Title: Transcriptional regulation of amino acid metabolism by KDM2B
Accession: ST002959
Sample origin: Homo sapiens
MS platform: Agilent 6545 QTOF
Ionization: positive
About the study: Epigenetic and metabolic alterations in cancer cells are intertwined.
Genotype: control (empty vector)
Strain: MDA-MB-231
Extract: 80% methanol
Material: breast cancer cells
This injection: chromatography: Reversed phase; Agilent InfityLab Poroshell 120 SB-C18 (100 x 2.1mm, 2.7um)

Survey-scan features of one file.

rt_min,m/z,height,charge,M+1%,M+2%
1.91,202.1796,2.5e5,-,-,-
1.91,163.1325,1.8e5,-,-,-
1.92,96.0422,4.7e5,-,-,-
1.92,379.1271,1.9e5,-,-,-
1.92,205.0026,1.7e5,-,-,-
1.93,314.0834,1.1e6,1,15,-
1.95,262.0000,6.8e5,1,8,-
1.95,129.1024,3.1e5,-,-,-
1.95,247.9845,2.9e5,-,-,-
1.96,797.2421,4.2e5,1,45,-
1.96,168.0053,4.2e5,-,-,-
1.96,265.0844,3.7e5,-,-,-
1.96,410.1161,3.4e5,-,-,-
1.96,442.0524,3.1e5,1,20,-
1.96,172.1519,2.8e5,-,-,-
1.96,360.1394,2.8e5,-,-,-
1.96,478.0309,2.0e5,-,-,-
1.96,358.0083,2.0e5,-,-,-
1.96,327.0071,1.9e5,-,-,-
1.96,245.1123,1.8e5,-,-,-
1.97,359.0158,1.3e6,1,11,-
1.97,260.9919,9.4e5,-,-,-
1.97,190.1070,7.1e5,-,-,-
1.97,274.9713,4.5e5,-,-,-
1.97,114.0913,4.2e5,-,-,-
1.97,404.0136,3.9e5,-,-,-
1.97,348.9869,3.7e5,-,-,-
1.97,313.0107,3.1e5,-,-,-
1.97,303.0559,3.0e5,-,-,-
1.97,343.0442,2.2e5,-,-,-
1.97,246.0276,1.9e5,-,-,-
1.97,201.1228,1.8e5,-,-,-
1.98,175.1073,1.4e6,-,-,-
1.98,187.1071,1.1e6,-,-,-
1.98,487.1157,8.7e5,1,19,6
1.98,303.1840,2.4e5,-,-,-
1.98,291.1173,1.8e5,-,-,-
1.99,184.0575,1.0e6,-,-,-
1.99,446.0836,8.6e5,1,17,-
1.99,139.0498,3.6e5,-,-,-
1.99,208.0632,3.4e5,-,-,-
1.99,113.0596,1.8e5,-,-,-
2.00,440.0950,7.4e5,1,22,-
2.00,181.0523,4.9e5,-,-,-
2.00,204.1336,3.6e5,-,-,-
2.00,207.1334,2.3e5,-,-,-
2.02,247.0914,1.9e5,-,-,-
2.02,478.0187,1.7e5,-,-,-
2.03,319.1124,5.6e5,-,-,-
2.03,341.0942,2.9e5,-,-,-
2.04,312.0673,5.5e5,-,-,-
2.04,323.0893,3.5e5,-,-,-
2.05,289.9948,1.1e6,-,-,-
2.05,322.1056,3.2e5,-,-,-
2.05,178.0857,2.6e5,-,-,-
2.05,304.1493,1.9e5,-,-,-
2.06,144.0651,6.5e5,-,-,-
2.06,288.9868,5.4e5,-,-,-
2.06,251.1231,4.0e5,-,-,-
2.06,433.0528,3.8e5,-,-,-
2.06,338.1008,3.2e5,-,-,-
2.06,666.0677,3.1e5,-,-,-
2.06,87.0444,2.0e5,-,-,-
2.06,340.0798,1.8e5,-,-,-
2.07,635.1401,8.4e5,1,32,12
2.07,667.0770,7.9e5,1,23,20
2.07,184.0729,4.5e5,-,-,-
2.07,153.0402,3.7e5,-,-,-
2.07,429.1171,3.4e5,2,34,-
2.07,290.1338,3.1e5,-,-,-
2.07,326.0556,3.0e5,2,26,-
2.07,274.0224,2.6e5,-,-,-
2.07,417.0900,2.3e5,-,-,-
2.07,267.0584,2.2e5,-,-,-
2.07,639.6142,1.7e5,2,116,-
2.08,334.0415,9.9e5,2,30,-
2.08,335.0413,2.7e5,-,-,-
2.08,297.1077,2.2e5,-,-,-
2.10,248.0308,4.4e5,-,-,-
2.10,248.1484,2.9e5,-,-,-
2.10,266.0418,2.7e5,-,-,-
2.12,408.1971,1.3e6,1,17,-
2.12,230.1854,7.0e5,1,14,-
2.12,264.0706,1.9e5,-,-,-
2.13,210.0427,9.6e5,-,-,-
2.13,533.1220,3.7e5,1,21,-
2.14,540.2025,8.2e5,1,24,-
2.14,665.1282,7.2e5,-,-,-
2.14,420.9929,4.0e5,-,-,-
2.14,286.0552,2.4e5,1,13,-
2.14,422.0007,2.4e5,1,14,-
2.15,304.0651,1.0e6,-,-,-
2.15,660.1734,5.1e5,1,30,-
2.15,339.1027,5.0e5,1,10,-
2.15,437.1325,4.4e5,1,15,-
2.15,375.9956,3.5e5,1,15,26
2.15,360.0324,2.9e5,1,11,-
2.15,276.0709,2.7e5,-,-,-
2.17,267.1440,1.4e6,1,12,-
2.17,367.1334,4.7e5,1,13,-
